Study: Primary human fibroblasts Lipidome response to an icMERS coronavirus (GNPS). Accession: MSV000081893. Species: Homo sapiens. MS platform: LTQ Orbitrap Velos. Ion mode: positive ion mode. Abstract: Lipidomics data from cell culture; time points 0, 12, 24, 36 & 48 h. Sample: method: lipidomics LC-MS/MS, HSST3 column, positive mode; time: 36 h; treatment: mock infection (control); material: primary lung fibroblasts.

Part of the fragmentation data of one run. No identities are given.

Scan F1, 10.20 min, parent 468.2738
#mz	int [%]
451.3090	45
450.3623	100
449.4083	45
432.3991	11
412.1484	13
411.2206	12
410.3237	38
409.3069	22
408.2854	16
394.3020	16

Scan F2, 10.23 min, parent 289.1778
#mz	int [%]
289.1767	100
271.1682	5
271.1317	2
259.1657	63
243.1732	4
243.1354	3
229.1575	3
187.1111	3
149.0593	17
135.0801	4

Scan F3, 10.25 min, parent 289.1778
#mz	int [%]
272.1059	8
271.2273	100
261.2460	17
259.1661	62
247.2755	7
243.1929	11
233.1648	9
231.1480	9
229.1466	11
149.1223	12

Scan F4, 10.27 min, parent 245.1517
#mz	int [%]
228.2131	11
227.2252	100
217.2229	67
203.2193	58
201.1778	17
189.2000	37
187.2162	35
175.1701	37
149.1269	26
123.1510	20

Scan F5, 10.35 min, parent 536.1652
#mz	int [%]
415.0354	40
359.0275	15
344.9751	23
341.0171	8
299.0610	100
281.0504	61
223.0628	10
221.0835	10
167.0549	16
149.0444	58

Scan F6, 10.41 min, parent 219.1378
#mz	int [%]
201.1145	100
192.1955	7
191.1845	18
177.1881	18
175.1957	12
163.1302	24
161.1573	20
159.0471	10
149.1234	26
135.1040	26

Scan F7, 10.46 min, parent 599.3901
#mz	int [%]
499.3317	80
467.3782	33
459.3352	8
385.2696	22
302.1852	24
298.1918	100
216.0771	51
184.1207	49
166.0736	4
159.0183	3

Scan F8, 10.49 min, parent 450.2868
#mz	int [%]
450.2878	46
394.1151	20
393.1113	8
392.2518	12
377.2616	100
376.2598	27
265.1812	6
209.1165	21
196.2256	6
135.0803	7

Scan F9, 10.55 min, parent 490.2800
#mz	int [%]
473.3605	92
472.4291	100
458.2887	23
455.3868	30
432.3697	26
431.2075	14
430.3908	14
413.2552	24
388.2699	29
387.1990	29

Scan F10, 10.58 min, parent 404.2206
#mz	int [%]
376.2590	100
333.2391	10
332.1595	5
320.1956	6
320.1603	5
302.1853	12
292.2016	20
252.1652	4
251.1608	22
233.1163	4

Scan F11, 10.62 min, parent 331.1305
#mz	int [%]
313.1927	35
275.0672	100
253.0792	5
247.2453	5
231.0661	37
227.0734	8
196.1215	5
181.0348	6
175.0006	53
149.0646	6

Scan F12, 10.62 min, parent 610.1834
#mz	int [%]
418.9941	7
415.0350	11
400.9836	11
355.0688	100
299.0610	21
285.0089	29
281.0504	12
239.0940	17
221.0836	26
149.0444	16

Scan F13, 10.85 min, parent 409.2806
#mz	int [%]
392.3112	32
391.3401	100
390.4735	8
377.3692	12
373.3729	7
363.1384	8
351.4014	6
349.3120	14
309.3180	7
140.1382	15

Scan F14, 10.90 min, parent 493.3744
#mz	int [%]
476.3750	12
475.3737	21
463.2699	9
435.3223	10
433.2844	8
393.2229	5
392.2628	100
381.3518	23
380.2507	42
102.0803	70

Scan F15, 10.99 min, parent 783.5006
#mz	int [%]
766.2397	11
765.5266	41
751.6290	19
739.4148	11
725.5702	14
724.6479	10
569.3212	9
557.4490	8
392.3578	100
374.2576	19

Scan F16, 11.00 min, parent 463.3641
#mz	int [%]
407.1001	100
376.2583	36
351.0379	29
275.0069	42
147.1164	5

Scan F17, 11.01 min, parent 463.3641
#mz	int [%]
446.1930	14
445.3136	10
431.3001	3
408.0471	2
407.1217	100
405.3734	3
403.2226	3
376.2800	18

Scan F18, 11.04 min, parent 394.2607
#mz	int [%]
394.2599	29
376.2489	52
310.2019	100
309.1992	50
308.1971	15
302.2865	4
208.1140	4
193.0361	3
122.9796	3
106.8809	4

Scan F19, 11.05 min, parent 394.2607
#mz	int [%]
394.2656	2
376.9294	5
376.2758	100
375.2846	61
374.2856	6
310.2296	9
309.2043	10
308.2143	3

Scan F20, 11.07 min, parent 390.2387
#mz	int [%]
372.2657	9
362.2770	7
334.1836	5
333.1788	3
307.1724	19
306.2013	100
289.1699	2
223.0571	3

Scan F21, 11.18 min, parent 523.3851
#mz	int [%]
506.2009	9
505.2487	44
491.4415	18
479.3406	6
465.2140	12
463.2470	8
436.3193	14
394.2838	5
392.3685	5
132.0908	100

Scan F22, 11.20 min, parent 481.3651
#mz	int [%]
464.4678	3
463.4634	15
462.8588	5
449.2290	4
423.3448	3
422.2979	4
421.1067	5
394.2852	100
393.2772	98
392.2790	23

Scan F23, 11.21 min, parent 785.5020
#mz	int [%]
654.0380	7
600.5058	15
578.5215	31
330.3016	6
227.2008	21
209.0023	10
207.9973	100
199.1685	63
184.0735	11
133.0856	19

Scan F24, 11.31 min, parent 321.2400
#mz	int [%]
303.2488	18
291.2999	3
285.2552	3
263.1370	4
251.1920	100
247.2402	2
245.2057	3
221.1624	15

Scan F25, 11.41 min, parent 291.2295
#mz	int [%]
291.2280	17
221.1505	100
207.1363	3
151.0724	14

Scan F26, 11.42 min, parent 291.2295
#mz	int [%]
273.2057	11
235.1266	3
221.1801	100
207.1306	3

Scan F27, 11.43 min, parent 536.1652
#mz	int [%]
415.0355	44
359.0276	16
344.9753	20
341.0170	9
299.0610	100
281.0505	60
223.0630	9
221.0836	11
167.0550	15
149.0445	51

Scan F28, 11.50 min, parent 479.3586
#mz	int [%]
479.3627	5
392.2536	100
374.2427	35
308.1959	58

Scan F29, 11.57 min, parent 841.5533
#mz	int [%]
824.6472	73
823.5239	35
806.4330	13
783.6177	10
781.8783	13
770.1914	7
667.5670	6
656.7169	100
655.9459	18
450.2256	9

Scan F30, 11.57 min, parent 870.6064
#mz	int [%]
277.2149	30
233.1889	31
177.1113	23
147.0798	15
134.0891	15
133.0857	100
131.0694	13
121.0647	25
117.0906	11
102.0671	13

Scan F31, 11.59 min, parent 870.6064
#mz	int [%]
861.7991	100
840.2919	34
838.9193	27
830.8533	43
817.5806	47
806.0554	34
803.6877	73
783.6361	41
685.7310	60
221.0978	28

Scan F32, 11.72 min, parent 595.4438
#mz	int [%]
586.8353	5
578.2360	8
577.3942	16
563.4064	9
551.3520	5
537.5134	8
536.7253	4
535.3901	55
204.0812	72
144.0707	100

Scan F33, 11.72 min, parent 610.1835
#mz	int [%]
418.9943	8
415.0354	11
400.9837	11
355.0689	100
299.0610	22
285.0089	27
281.0504	12
239.0941	16
221.0836	25
149.0444	17

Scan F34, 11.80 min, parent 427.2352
#mz	int [%]
427.2370	11
359.0748	17
341.0647	23
217.0852	10
193.0489	22
185.1170	11
149.0231	9
140.1066	100
129.0544	11
111.0440	15

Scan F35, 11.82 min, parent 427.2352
#mz	int [%]
410.3112	33
409.2896	51
367.2456	16
341.1461	29
315.2350	61
297.3194	17
287.3384	24
269.1976	100
185.0373	34
140.1378	26

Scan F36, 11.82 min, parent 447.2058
#mz	int [%]
447.2045	72
391.1422	41
353.1868	100
335.0796	2
297.1245	26
241.0616	15
165.0308	53
161.0722	4
147.1164	4
95.0256	4

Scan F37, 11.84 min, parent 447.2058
#mz	int [%]
431.1083	17
430.2872	3
429.3117	12
428.3971	3
391.9914	3
391.1651	100
389.3880	2
353.2481	62
335.0729	4
297.1085	4

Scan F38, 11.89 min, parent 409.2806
#mz	int [%]
409.2849	59
392.3403	30
391.3354	100
377.3872	12
373.4142	9
363.3066	15
351.3250	10
349.2162	16
311.2888	26
310.3257	9

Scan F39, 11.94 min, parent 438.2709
#mz	int [%]
421.2122	100
419.7343	2
393.3020	33
392.3188	5
338.2470	31
298.1856	8

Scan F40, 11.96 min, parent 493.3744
#mz	int [%]
476.3221	44
475.3953	36
461.3907	10
457.4309	7
448.3567	11
435.2357	20
433.2786	13
417.4538	13
392.2786	100
102.1195	70

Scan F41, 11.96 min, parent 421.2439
#mz	int [%]
393.0851	5
376.2587	100
375.2507	18
337.1859	3
337.0234	4
320.1840	3
291.1934	45
253.1290	3
236.1258	3
235.1182	5

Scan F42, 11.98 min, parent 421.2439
#mz	int [%]
403.3227	4
376.2962	13
375.2582	8
337.1962	17
320.2083	2
319.1989	100

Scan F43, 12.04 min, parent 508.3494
#mz	int [%]
491.3713	100
490.4749	22
450.4094	3
448.3174	3
445.2639	2
421.3035	6
396.3669	2
393.3610	2
223.1247	15

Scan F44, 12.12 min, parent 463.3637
#mz	int [%]
446.1853	100
445.3336	56
431.2746	15
427.4135	9
417.3529	9
405.3053	19
403.2375	15
390.2671	15
376.3358	52
351.2879	12

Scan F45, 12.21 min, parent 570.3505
#mz	int [%]
570.3502	100
356.2301	90
316.1985	4
242.1383	4
216.1225	93
202.1068	6
176.0915	5
155.1301	4
140.1067	4
123.1167	25

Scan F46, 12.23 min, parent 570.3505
#mz	int [%]
553.4276	11
552.3576	8
438.4454	7
416.2645	3
357.1983	7
356.2809	100
298.2420	5
258.1125	3
216.1144	51
159.1025	4

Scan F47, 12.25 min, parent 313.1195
#mz	int [%]
295.1961	88
285.2169	15
277.2315	22
271.2420	24
267.2291	17
257.0612	100
253.2837	22
225.2799	13
183.0882	30
174.9972	15

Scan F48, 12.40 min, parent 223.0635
#mz	int [%]
207.0020	100
205.1289	61
187.1389	6
181.1172	7
177.0931	20
167.1567	9
165.1081	10
153.1329	7
147.1181	5
139.0066	6

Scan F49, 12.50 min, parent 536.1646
#mz	int [%]
415.0356	48
359.0276	15
344.9754	20
341.0169	9
299.0611	100
281.0505	61
223.0630	10
221.0835	10
167.0550	15
149.0445	50

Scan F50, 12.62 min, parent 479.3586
#mz	int [%]
479.3587	15
462.2066	2
461.3203	12
447.2091	3
421.2359	5
419.2418	4
393.0702	3
392.2661	100
367.2703	17
325.2648	3

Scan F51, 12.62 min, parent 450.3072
#mz	int [%]
432.2827	16
408.2519	8
392.2529	100
390.2371	10
374.2427	31
366.2381	58
348.2269	41
308.1961	60
306.1794	11
239.1063	16

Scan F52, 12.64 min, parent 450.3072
#mz	int [%]
433.4456	12
432.3304	59
408.3396	11
394.0995	11
393.1906	6
392.2614	100
390.2696	7
366.3513	6
348.2884	17
285.1790	8

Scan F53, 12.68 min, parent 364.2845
#mz	int [%]
364.2880	54
347.2273	65
346.2417	100
329.2335	8
291.2126	11
290.2183	10
272.1850	10
266.2123	10
248.2453	14
88.0866	21

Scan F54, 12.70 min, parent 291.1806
#mz	int [%]
274.1825	8
273.2439	55
259.2404	7
249.2147	12
245.3067	8
235.1670	100
221.1808	57
193.0679	7
179.0515	18
169.1343	15

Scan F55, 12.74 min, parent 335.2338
#mz	int [%]
317.2411	100
303.2022	2
299.2718	3
293.2943	2
289.3429	2
279.2296	2
277.2796	2
123.0337	3

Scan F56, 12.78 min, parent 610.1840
#mz	int [%]
418.9944	8
415.0354	9
400.9837	12
355.0689	100
299.0611	23
285.0090	33
281.0504	12
239.0941	17
221.0836	29
149.0445	18

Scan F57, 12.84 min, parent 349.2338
#mz	int [%]
332.2213	12
331.3267	100
321.3667	6
317.2772	10
313.3164	8
293.3067	9
291.3212	16
289.2775	6
247.2106	6
149.0982	18

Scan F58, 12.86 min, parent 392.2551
#mz	int [%]
374.2426	51
308.1969	100
307.1838	36
306.1808	13
290.1822	3
207.1121	2

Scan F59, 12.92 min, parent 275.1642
#mz	int [%]
258.1974	13
257.1621	100
247.1361	14
233.2186	37
229.1178	26
219.0988	28
217.1721	11
205.0990	13
201.1475	11
191.0704	11

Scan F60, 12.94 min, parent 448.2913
#mz	int [%]
432.1610	12
431.3493	13
430.3126	21
413.2839	4
393.1945	11
392.2310	5
391.1480	3
390.2846	100
389.3324	3
388.2780	4

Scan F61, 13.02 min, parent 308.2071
#mz	int [%]
291.2701	16
290.1666	100
280.3207	7
276.1678	9
262.1988	9
252.2953	20
248.2597	10
224.0954	33
207.0213	62
125.1137	7

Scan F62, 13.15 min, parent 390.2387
#mz	int [%]
372.2736	2
362.2678	6
307.1489	17
306.2144	100
223.1003	3

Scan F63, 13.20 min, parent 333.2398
#mz	int [%]
316.1525	9
315.2184	100
291.2650	7
287.2883	10
277.1657	7
275.1096	7
273.2018	24
263.2368	7
255.1995	19
211.1541	10

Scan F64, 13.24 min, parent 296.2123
#mz	int [%]
279.9619	3
279.2158	100
278.2865	35
261.2663	3
260.2975	2
254.3137	2
240.1628	8
236.2295	3
223.0810	21
222.1149	12

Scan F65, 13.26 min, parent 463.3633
#mz	int [%]
455.4562	10
454.8064	50
446.1848	100
445.2947	91
431.2541	13
418.3900	20
405.3394	17
403.3521	15
376.2924	62
375.3748	10

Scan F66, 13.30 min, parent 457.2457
#mz	int [%]
440.3589	43
439.4125	100
438.5115	21
425.2824	38
421.4206	25
399.4182	24
397.3572	63
383.3810	18
339.1654	16
325.2485	20

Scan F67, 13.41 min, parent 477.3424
#mz	int [%]
468.8743	14
460.3773	10
459.3190	22
445.2222	6
421.2290	4
419.3431	6
417.3278	7
390.2588	100
365.3873	5
102.1054	7

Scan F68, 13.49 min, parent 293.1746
#mz	int [%]
275.1991	100
257.2710	18
251.2222	10
237.1024	33
233.1304	10
209.1324	10
167.1857	11
149.0248	37
127.0506	56
109.0838	55

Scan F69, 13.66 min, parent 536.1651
#mz	int [%]
415.0355	19
359.0278	13
344.9753	32
326.9647	7
299.0611	100
281.0505	58
223.0629	10
221.0836	11
167.0550	18
149.0445	59

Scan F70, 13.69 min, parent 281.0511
#mz	int [%]
263.1893	100
249.1293	7
245.1479	30
235.1850	11
225.1301	8
221.0852	8
207.1658	11
169.1052	12
145.0410	12
123.0790	8

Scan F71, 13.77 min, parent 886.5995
#mz	int [%]
279.2226	15
278.2189	36
277.2158	47
234.1926	32
233.1894	40
177.1117	21
147.0802	16
134.0890	25
133.0857	100
121.0646	17

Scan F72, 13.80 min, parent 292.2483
#mz	int [%]
275.2366	13
274.2903	58
256.3125	4
246.2381	4
236.2453	5
177.1616	4
170.1962	22
169.1322	24
131.0863	100
113.0439	45

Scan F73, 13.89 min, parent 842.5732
#mz	int [%]
278.2186	37
277.2155	41
234.1924	27
233.1891	36
177.1115	18
165.0904	14
147.0801	16
134.0889	25
133.0855	100
121.0644	18

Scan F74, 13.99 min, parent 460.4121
#mz	int [%]
443.3930	2
442.3633	2
404.2744	6
349.1546	3
348.3427	100
347.3537	7
321.2912	29
140.1033	8

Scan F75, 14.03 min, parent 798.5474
#mz	int [%]
278.2188	41
277.2155	45
234.1926	57
233.1892	75
227.1997	27
165.0905	21
147.0800	35
134.0890	26
133.0856	100
121.0645	48

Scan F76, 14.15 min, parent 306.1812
#mz	int [%]
289.2766	10
288.2464	47
287.3130	14
278.3017	7
260.2466	5
250.1934	6
223.0665	100
222.1089	61
183.1164	6
155.1335	5

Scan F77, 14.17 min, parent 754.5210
#mz	int [%]
279.2220	20
278.2188	40
277.2158	42
234.1926	26
233.1893	31
227.1998	16
177.1116	22
134.0890	26
133.0856	100
121.0645	16

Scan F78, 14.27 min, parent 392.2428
#mz	int [%]
392.2437	100
374.2430	1
364.2483	2
309.1701	2
308.1861	57
307.1838	41
306.1806	13

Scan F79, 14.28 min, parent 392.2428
#mz	int [%]
392.2413	31
374.3137	26
364.3074	4
363.3013	5
309.1514	15
308.2036	81
307.2147	100
306.2189	28
290.2050	3
224.1026	3

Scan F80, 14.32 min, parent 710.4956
#mz	int [%]
693.5814	100
692.6691	94
692.0261	10
649.5753	2
581.4562	2
580.4520	2

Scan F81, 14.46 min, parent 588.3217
#mz	int [%]
571.2948	100
327.1856	11
326.1826	13
325.1791	7
287.1540	9
286.1514	14
285.1482	9
136.0836	19
135.0802	35
133.0646	6

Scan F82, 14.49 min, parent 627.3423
#mz	int [%]
489.3172	100
341.3064	6
326.2311	5
244.1566	6
184.1698	8
140.1433	5
140.0245	5
133.0859	9
123.0409	5
106.8848	5

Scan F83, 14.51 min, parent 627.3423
#mz	int [%]
610.4199	15
609.5985	48
595.4559	24
591.4354	13
569.5163	23
567.5107	19
551.4152	17
495.4922	12
489.3931	100
341.4208	53

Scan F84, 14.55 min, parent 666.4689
#mz	int [%]
582.3827	28
564.3719	33
279.2219	23
278.2189	40
277.2158	42
233.1891	26
177.1115	24
134.0889	31
133.0856	100
121.0645	21

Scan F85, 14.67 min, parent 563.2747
#mz	int [%]
554.3196	37
546.5361	23
545.5157	100
544.6678	23
531.3940	26
527.5660	17
505.3431	42
504.3129	19
503.2407	24
451.3900	17

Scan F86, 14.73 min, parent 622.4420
#mz	int [%]
279.2220	32
278.2188	47
277.2158	43
234.1926	27
233.1893	28
177.1115	21
165.0905	25
134.0889	34
133.0856	100
121.0645	23

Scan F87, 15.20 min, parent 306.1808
#mz	int [%]
289.2250	4
288.2925	22
278.3291	4
250.1078	5
235.2205	3
234.2199	4
223.0583	100
222.1111	61
183.1140	8
139.0628	5

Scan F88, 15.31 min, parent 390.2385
#mz	int [%]
362.2976	5
307.2030	20
306.2454	100
223.1304	3

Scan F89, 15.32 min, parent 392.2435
#mz	int [%]
392.2440	100
364.2491	2
309.1712	2
308.1862	55
307.1840	41
306.1808	14

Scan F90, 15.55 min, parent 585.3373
#mz	int [%]
585.3372	39
371.2169	79
331.1856	5
324.2165	13
227.1999	5
216.1224	100
202.1068	12
176.0913	6
159.0648	5
123.1167	35

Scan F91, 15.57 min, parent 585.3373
#mz	int [%]
568.4131	4
567.4617	4
538.4390	11
453.3466	6
416.2576	4
371.8991	5
371.2537	100
331.2172	4
298.2102	9
216.1516	52

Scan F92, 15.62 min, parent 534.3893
#mz	int [%]
517.3625	71
405.2370	56
404.2348	33
279.2217	37
278.2186	38
277.2160	32
177.1114	31
165.0903	26
134.0889	37
133.0856	100

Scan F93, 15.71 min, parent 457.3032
#mz	int [%]
448.4315	22
440.3871	4
439.3795	12
438.3795	2
399.2790	100
397.3150	3
288.2089	5
199.0649	2
170.0724	3
123.0250	3

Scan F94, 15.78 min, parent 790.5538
#mz	int [%]
773.6680	100
773.0369	10
606.3123	2
605.6619	70
359.2728	4
227.2475	28

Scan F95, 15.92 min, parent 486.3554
#mz	int [%]
469.3860	15
468.4681	12
467.4891	4
451.3975	3
428.2948	3
427.4059	17
426.1713	3
400.1075	3
399.2800	100
315.2682	3

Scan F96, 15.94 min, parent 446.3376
#mz	int [%]
429.3098	40
317.1848	100
316.1829	62
315.1788	17
209.1163	11
166.0937	16
165.0904	17
134.0890	16
133.0856	36
121.0643	12

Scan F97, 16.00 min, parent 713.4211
#mz	int [%]
713.4211	31
499.3004	16
298.2007	19
242.1381	6
216.1224	100
202.1067	2
166.1586	3
159.0648	5
123.1166	13

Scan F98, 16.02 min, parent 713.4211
#mz	int [%]
581.4603	63
538.4196	8
525.3988	3
499.3643	100
459.3491	4
416.2838	15
298.2106	50
242.1244	3
216.0794	91
159.0656	5

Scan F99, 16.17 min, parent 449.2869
#mz	int [%]
432.3730	6
431.3129	25
417.3587	2
413.4198	3
394.0865	3
393.1395	100
391.3870	8
389.3878	5
376.3380	3
337.1433	4

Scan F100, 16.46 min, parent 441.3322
#mz	int [%]
424.3566	80
423.3804	100
405.3645	15
395.4261	15
383.3916	25
381.2943	60
367.3070	22
353.3332	14
325.2912	12
321.3304	13
